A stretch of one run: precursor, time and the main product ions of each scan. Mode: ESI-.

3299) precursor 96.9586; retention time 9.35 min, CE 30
96.9584:999 78.9574:641 79.9558:37

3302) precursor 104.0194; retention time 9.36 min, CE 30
72.1142:999 87.4215:526 53.8013:495

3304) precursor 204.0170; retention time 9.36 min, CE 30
158.0108:999 159.0083:930 130.0167:198 131.0122:190 157.0152:137 164.9959:45 129.0195:41

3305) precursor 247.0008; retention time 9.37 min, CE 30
176.9971:999 112.9848:578 218.0306:438 217.0361:347 115.0191:300 94.9938:264 202.0204:232 174.0245:214 68.9941:183 247.0012:174 201.0213:153 92.9947:145 206.9874:139 226.9950:129 173.0270:113 130.0167:100 203.0341:95 219.0269:86

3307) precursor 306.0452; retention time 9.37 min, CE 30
229.1348:999 137.0705:165 174.0243:149 175.0193:147 288.0332:96 91.0538:78 83.0236:55 98.0230:46 158.0597:44

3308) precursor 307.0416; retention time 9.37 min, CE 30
229.1348:999 137.0705:165 91.0539:95 230.1383:90 175.0193:80 83.0236:66 98.0229:56 158.0597:51 117.0330:45

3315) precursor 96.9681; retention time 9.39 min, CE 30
78.9574:999 79.9556:65

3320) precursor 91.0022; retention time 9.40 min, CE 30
70.7626:999 63.4733:581 77.4391:487 60.7537:462 53.0275:414 60.0118:408

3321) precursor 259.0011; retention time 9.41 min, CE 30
129.0200:999 130.0154:781 174.9973:660 154.9915:398 216.0389:250 128.0234:161 242.0348:155 217.0359:151 146.9373:120 198.9824:120 195.0043:117 70.9884:115 223.1329:98 218.9869:86 241.1444:74 131.0123:69 59.0125:60 241.0414:50

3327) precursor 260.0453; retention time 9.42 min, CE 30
130.0166:999 129.0198:553 217.0357:259 131.0123:249 243.0306:137 218.0309:102 216.0379:100 154.9914:86 260.0460:82 242.0348:64 174.9975:50 128.0233:48

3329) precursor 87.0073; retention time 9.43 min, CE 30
87.0075:999 74.3938:695 54.7356:669

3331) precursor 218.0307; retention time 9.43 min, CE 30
218.0310:999 87.0052:56 173.0247:31 86.0084:27 172.0276:21 200.0193:19 201.0151:18 198.9983:16 112.9837:13 178.9904:10 170.9857:8 132.9901:7 131.0123:6 154.9915:5

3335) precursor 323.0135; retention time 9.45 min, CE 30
198.9983:999 219.0054:613 239.0098:214 178.9927:146 72.0909:110 242.9877:96 78.9574:92 262.9948:71 192.9899:70 219.1714:59 162.0662:58 240.9563:53 206.9196:49

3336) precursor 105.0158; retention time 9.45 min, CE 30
62.3890:999 52.6312:878

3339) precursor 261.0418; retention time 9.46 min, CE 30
130.0166:999 131.0123:620 129.0198:248 218.0307:245 217.0356:165 187.0963:128 261.0430:94 243.0303:88 244.0289:76 125.0957:65

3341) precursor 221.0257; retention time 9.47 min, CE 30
175.0192:999 221.0266:424 154.9915:388 174.0240:375 185.8742:280 177.0909:192 103.9190:184 180.9922:145 71.0918:137 89.0034:117 113.0008:109 200.9970:109 176.0184:102 92.9947:95 87.9238:93 131.0123:90 157.0077:81 137.0004:74

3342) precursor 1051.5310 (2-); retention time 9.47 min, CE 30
890.4627:999 890.9650:921 243.1099:828 875.4573:618 875.9487:496 891.4472:402 899.4518:332 899.9664:331 1781.8976:305 876.4632:272 1782.9077:272 881.9518:266 273.1205:255 881.4616:247 255.1103:219 1037.0419:170 1036.5403:159 884.9700:158

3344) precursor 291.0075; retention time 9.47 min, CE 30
186.9968:999 207.0045:456 130.0168:203 131.0123:145 166.9917:142 230.9883:115 227.0113:86 129.0198:80 218.0310:76 145.0284:59 210.9818:57 245.0230:57 217.0359:56 250.9943:55 244.0293:49 78.9574:46 261.0436:45

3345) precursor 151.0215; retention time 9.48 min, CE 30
105.0158:999 131.0123:127 104.0196:112 92.9275:51 122.9514:49

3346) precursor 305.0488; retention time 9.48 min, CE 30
174.0242:999 287.0387:477 175.0191:471 173.0269:442 288.0336:407 181.0083:203 220.9844:182 130.0166:154 201.0132:121 262.0386:120 154.9915:111 286.0412:105 261.0396:101 131.0123:98 244.0257:90 224.9971:71 243.0308:69 244.9830:57

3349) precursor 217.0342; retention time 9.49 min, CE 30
217.0329:999 87.0050:62 86.0086:60 172.0275:28 200.0194:25 197.0032:23 152.9959:20 199.0250:15 176.9948:12 171.0302:12 130.0152:12 112.9848:11 156.9890:11 74.9649:7

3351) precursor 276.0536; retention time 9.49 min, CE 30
192.9896:999 131.0122:976 130.0164:699 145.0283:502 144.0312:354 232.0475:250 233.0431:131 276.0550:95 129.0198:89 258.0454:82 231.0515:67 236.9968:65 259.0390:59 212.9959:56 244.0293:48 218.0310:45

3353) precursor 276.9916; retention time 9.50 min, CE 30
192.9897:999 131.0122:723 145.0283:326 130.0164:188 233.0424:126 144.0317:93 232.0469:86 212.9959:83 259.0390:55 258.0454:41

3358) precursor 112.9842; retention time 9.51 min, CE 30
68.9942:999 112.9846:57

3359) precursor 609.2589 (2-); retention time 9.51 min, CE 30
301.0819:999 629.3492:779 427.2671:322 331.0916:297 205.0716:179 630.3531:171 257.0926:118 302.0853:100 313.0839:81 164.0709:76 631.3450:73 319.0959:68 356.2320:68 215.0840:67 186.1245:55 428.2674:54 310.5977:52 459.2413:50

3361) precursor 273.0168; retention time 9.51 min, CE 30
169.0074:999 189.0131:540 232.9857:429 129.0198:328 59.0125:282 130.0167:211 212.9989:208 252.9900:185 208.9846:181 229.1348:178 142.9910:164 192.9899:159 149.0013:145 117.0330:140 91.0539:139 207.0778:115

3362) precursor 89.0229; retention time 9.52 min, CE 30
89.0232:999 70.2650:110 59.0125:41 63.7235:37 77.3287:34 87.0075:33

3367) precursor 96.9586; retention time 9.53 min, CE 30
96.9584:999 78.9574:576 79.9555:49

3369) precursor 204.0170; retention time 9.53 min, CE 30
158.0108:999 159.0083:926 130.0167:211 131.0123:202 157.0153:122 174.0246:44

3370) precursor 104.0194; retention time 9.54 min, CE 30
78.6713:999 59.0568:919 57.5764:812 62.4390:794

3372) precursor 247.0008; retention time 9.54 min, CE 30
176.9971:999 112.9838:632 218.0305:530 217.0329:388 115.0188:342 202.0191:279 68.9943:251 246.9994:223 174.0220:191 201.0213:174 226.9950:172 173.0270:172 92.9947:160 94.9938:158 206.9874:148 130.0167:148 219.0269:110 133.0076:81

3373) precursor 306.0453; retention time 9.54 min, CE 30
229.1348:999 137.0705:146 175.0192:90 174.0243:81 98.0230:77 91.0539:64 83.0237:59 288.0337:56 158.0599:43

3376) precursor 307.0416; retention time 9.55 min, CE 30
229.1348:999 137.0705:173 91.0539:138 230.1384:76 83.0237:71 98.0230:64 158.0598:45

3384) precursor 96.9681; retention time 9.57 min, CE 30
78.9574:999 79.9557:72

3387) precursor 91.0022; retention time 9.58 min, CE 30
70.7598:999 88.8332:398 55.8398:366 62.1471:352 82.7588:350

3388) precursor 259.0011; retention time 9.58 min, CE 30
129.0197:999 130.0165:847 174.9974:615 154.9913:469 216.0387:345 242.0358:245 128.0234:230 217.0329:147 70.9896:136 198.9824:132 131.0123:127 195.0043:119 241.1444:105 218.9869:103 238.9923:102 223.1329:99 146.9390:86 240.1600:63

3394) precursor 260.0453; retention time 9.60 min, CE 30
130.0165:999 129.0197:555 131.0121:287 217.0357:252 243.0303:122 218.0307:103 216.0383:87 260.0457:86 154.9914:77 174.9971:67 128.0234:61 242.0340:60 187.0970:48

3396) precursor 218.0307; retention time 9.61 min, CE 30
218.0310:999 87.0050:61 86.0083:27 200.0193:27 173.0251:24 172.0276:21 198.9983:18 112.9848:14 201.0159:11 178.9927:10 68.9942:8 144.0314:8 197.0005:7 130.0152:6 145.0284:6 131.0137:6 170.9878:6

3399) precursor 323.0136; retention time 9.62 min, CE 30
198.9983:999 219.0052:665 239.0104:245 178.9927:159 242.9877:126 262.9948:99 200.0006:77 259.0193:72 214.9942:71 78.9574:59 261.9501:51 245.9899:50 246.9478:48

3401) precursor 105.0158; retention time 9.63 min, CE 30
72.0886:999 74.1364:557 85.6886:549 86.2306:546 66.3387:540 54.3950:521 52.1357:518 59.6584:479

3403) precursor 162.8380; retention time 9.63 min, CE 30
162.8380:999 118.9919:265 142.9910:86 92.9938:31 114.9991:24 56.0717:20

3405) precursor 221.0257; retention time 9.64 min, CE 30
175.0193:999 174.0238:306 154.9911:305 185.8745:287 103.9190:214 180.9899:145 89.0034:136 131.0123:119 159.0807:109 137.0004:108 87.9238:94 176.0184:90 132.9581:83 113.0008:77 92.9947:72 116.9945:54 177.9119:52

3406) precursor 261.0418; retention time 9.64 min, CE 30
130.0166:999 131.0123:627 129.0198:270 218.0309:261 217.0357:161 243.0307:106 261.0428:97 244.0291:93

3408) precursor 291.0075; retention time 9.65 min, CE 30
186.9971:999 207.0044:463 130.0155:190 166.9917:130 131.0123:122 230.9883:107 210.9818:106 145.0284:94 244.0257:62 218.0310:44

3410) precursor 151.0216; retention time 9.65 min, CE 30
105.0157:999 104.0196:178 131.0123:158

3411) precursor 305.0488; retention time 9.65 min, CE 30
174.0241:999 287.0386:572 288.0338:391 175.0192:384 173.0267:343 181.0082:212 220.9838:172 262.0385:158 130.0164:136 201.0123:130 286.0414:129 154.9915:124 224.9971:105 131.0123:101 261.0436:95 244.0293:92 243.0308:83

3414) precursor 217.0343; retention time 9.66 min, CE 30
217.0329:999 87.0053:51 86.0084:50 200.0194:35 172.0275:34 197.0032:26 199.0250:21 152.9959:20 112.9848:19 176.9971:16 144.0314:11 130.0152:11 156.9909:10 171.0303:9

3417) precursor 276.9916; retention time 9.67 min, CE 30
192.9896:999 131.0121:898 145.0282:387 130.0165:262 233.0424:197 232.0477:138 144.0312:119 212.9959:96 236.9968:62 258.0454:58 216.9904:49 259.0390:43

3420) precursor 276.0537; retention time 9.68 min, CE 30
131.0122:999 192.9897:713 130.0166:680 145.0283:442 144.0315:336 232.0477:249 233.0430:163 212.9959:96 276.0550:93 258.0454:81 231.0515:69 129.0198:68 244.0293:59

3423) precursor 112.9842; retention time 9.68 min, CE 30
68.9942:999 112.9847:64

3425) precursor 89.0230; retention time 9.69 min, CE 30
89.0233:999 72.6104:46 71.0128:43 59.0125:36

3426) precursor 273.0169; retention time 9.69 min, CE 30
169.0076:999 232.9857:474 189.0141:445 129.0198:318 180.9876:197 87.0075:190 208.9846:190 212.9989:189 252.9900:184 142.9926:159 192.9924:141 72.9632:140 130.0167:138 144.0314:135 92.9947:130 99.1360:125 65.0977:113 59.0125:111

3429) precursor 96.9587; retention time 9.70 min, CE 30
96.9584:999 78.9574:670 79.9557:45 69.8174:43

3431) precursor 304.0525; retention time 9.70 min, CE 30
173.0269:999 174.0241:977 287.0392:710 286.0415:510 220.9830:241 261.0436:223 201.0132:218 198.9984:178 243.0308:176 181.0084:172 175.0193:168 130.0167:162 154.9915:152 172.0318:147 192.9899:144 260.0464:125 244.9830:115 129.0198:83

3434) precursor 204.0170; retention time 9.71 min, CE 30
158.0108:999 159.0083:907 130.0166:201 131.0123:194 157.0152:122 129.0201:41

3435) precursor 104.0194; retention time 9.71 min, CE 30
60.7977:999 55.9321:992 57.7817:915 60.3888:910 98.4042:883

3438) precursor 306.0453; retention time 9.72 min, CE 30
175.0192:999 174.0241:989 288.0335:644 287.0392:255 289.0330:245 262.0387:214 173.0270:192 131.0120:179 229.1360:163 130.0169:155 244.0258:148 154.9915:91 263.0352:91 220.9830:80 181.0084:75 261.0436:62 243.0308:61 245.0230:53

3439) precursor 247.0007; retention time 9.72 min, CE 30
176.9971:999 112.9849:700 218.0307:558 202.0200:402 217.0328:401 115.0188:354 174.0245:335 68.9943:308 246.9994:241 201.0218:226 130.0167:191 206.9874:191 226.9918:188 173.0270:177 92.9947:174 94.9938:159 186.9994:104 198.9984:103

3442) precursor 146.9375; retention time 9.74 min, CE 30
71.2518:999 102.9472:981 97.7217:980 75.2836:620 60.3292:578 79.9333:550 78.2613:548

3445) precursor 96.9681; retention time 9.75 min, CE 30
78.9574:999 79.9555:83

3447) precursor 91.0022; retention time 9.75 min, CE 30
72.5330:999 73.7895:839

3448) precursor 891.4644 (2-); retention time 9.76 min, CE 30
501.2034:999 789.4434:502 170.0567:399 593.3534:305 502.2038:185 471.1840:184 196.0727:157 790.4280:152 153.0287:151 228.1712:130 399.2337:123 427.2020:120 439.1971:106 819.4510:104 1322.6425:89 1321.6547:86 414.1667:80 943.4805:66

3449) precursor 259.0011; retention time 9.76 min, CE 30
129.0198:999 130.0165:666 174.9974:478 154.9913:283 216.0387:253 242.0347:197 128.0237:173 217.0352:157 146.9373:113 198.9824:104 195.0043:99 218.9869:82 238.9958:74 131.0123:71 170.9878:62 192.9873:53 102.9482:51 241.0379:50

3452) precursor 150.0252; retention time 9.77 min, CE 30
105.0157:999 104.0196:753 70.9884:216 131.0123:197 130.0153:145 124.0737:67 103.0216:64 81.0553:63 107.0486:62

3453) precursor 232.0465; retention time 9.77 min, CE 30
232.0474:999 102.0036:135 83.0487:113 115.9193:100 101.0036:96 187.8708:88 99.9243:85 192.9924:76 212.9959:71 210.9818:70 130.9910:69 144.9225:65 164.9957:57 116.9273:51 146.0811:43 143.9511:43 190.9915:41 103.0007:41

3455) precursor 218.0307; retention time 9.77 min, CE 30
218.0310:999 87.0051:57 173.0251:33 172.0273:26 200.0192:19 86.0084:17 198.9983:16 112.9848:14 201.0159:11 178.9904:9 170.9857:9 145.0284:7 131.0123:7 135.0057:6 176.9971:6

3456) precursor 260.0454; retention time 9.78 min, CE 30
130.0167:999 129.0198:627 131.0123:285 217.0329:282 243.0307:149 218.0307:127 216.0389:108 260.0473:74 242.0347:67 154.9920:59 128.0236:59 174.9970:57

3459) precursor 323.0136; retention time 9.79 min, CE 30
198.9986:999 219.0055:653 239.0127:244 242.9877:150 178.9904:128 222.9812:107 192.9873:102 214.9942:94 262.9948:72 78.9574:65 259.0193:60 52.9788:50 66.0980:48 156.9387:45

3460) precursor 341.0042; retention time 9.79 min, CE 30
216.9905:999 236.9966:717 257.0027:133 72.9644:76 114.0390:73 260.9797:70 217.9913:63

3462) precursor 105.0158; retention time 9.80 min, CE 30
72.0880:999 82.7823:913 86.5558:904 71.1550:841 63.9848:774

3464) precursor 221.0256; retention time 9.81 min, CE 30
175.0192:999 154.9912:348 174.0241:286 137.0004:211 185.8742:187 103.9190:177 200.9970:127 89.0034:107 92.9938:98 192.9899:94 131.0123:88 184.8783:86 176.0184:77 203.0148:77 71.9032:72 181.0084:71 130.0167:66 113.0008:61

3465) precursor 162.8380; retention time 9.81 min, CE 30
162.8380:999 118.9918:263 142.9910:96 92.9938:37 71.9431:32 72.9012:22

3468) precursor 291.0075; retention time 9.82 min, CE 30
186.9992:999 207.0046:370 131.0119:191 130.0161:188 145.0284:120 166.9917:105 218.0310:71 210.9818:60 244.0293:58 230.9883:55 261.0396:52 129.0198:47

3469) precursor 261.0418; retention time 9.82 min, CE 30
130.0166:999 131.0122:581 218.0308:259 129.0198:243 217.0355:169 261.0429:110 243.0308:98 244.0291:88

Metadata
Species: Homo sapiens
MS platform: Agilent 6545 QTOF
Extract: 80% methanol
Material: breast cancer cells
Strain: MDA-MB-231
Genotype: control (empty vector)
Sample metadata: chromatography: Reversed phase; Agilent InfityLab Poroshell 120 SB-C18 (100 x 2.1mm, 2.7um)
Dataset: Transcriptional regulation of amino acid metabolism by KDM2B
